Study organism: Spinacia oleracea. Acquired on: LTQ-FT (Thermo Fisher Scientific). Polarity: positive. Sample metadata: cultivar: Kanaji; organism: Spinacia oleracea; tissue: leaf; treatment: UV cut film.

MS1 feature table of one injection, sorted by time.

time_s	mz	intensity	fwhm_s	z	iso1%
2186	552.857	8.7e3	13	-	-
2186	271.188	7.0e3	17	-	-
2188	308.001	1.3e4	29	-	-
2190	387.181	2.2e4	10	1	21
2190	404.207	1.4e4	12	-	-
2190	995.456	7.5e3	10	-	-
2192	818.915	1.0e4	30	-	-
2192	766.206	9.5e3	10	-	-
2194	541.282	1.8e4	39	-	-
2194	691.024	1.5e4	12	-	-
2194	552.824	1.4e4	8	-	-
2194	394.878	1.0e4	16	-	-
2194	502.569	9.1e3	10	-	-
2194	1241.539	7.5e3	96	-	-
2196	350.117	2.1e4	52	-	-
2196	308.001	1.3e4	9	-	-
2196	551.855	9.6e3	35	-	-
2198	691.007	1.3e4	23	-	-
2198	614.226	1.2e4	22	-	-
2198	552.807	1.1e4	16	-	-
2198	789.720	1.1e4	9	-	-
2198	394.864	8.1e3	14	-	-
2198	502.555	7.8e3	13	-	-
2198	460.676	7.3e3	22	-	-
2202	781.439	1.3e4	11	1	36
2202	789.698	7.2e3	20	-	-
2204	236.184	1.7e4	9	-	-
2206	622.275	1.7e4	274	-	-
2209	1095.567	1.4e4	10	1	65
2209	552.816	1.1e4	23	-	-
2209	394.868	8.2e3	33	-	-
2209	1053.561	8.1e3	9	-	-
2209	325.238	6.9e3	9	-	-
2211	502.568	2.1e4	16	-	-
2211	873.352	1.5e4	20	1	49
2211	253.089	1.3e4	5	-	-
2213	394.877	2.4e4	12	-	-
2213	425.251	2.0e4	7	-	-
2213	460.687	1.9e4	10	-	-
2213	368.552	1.6e4	12	-	-
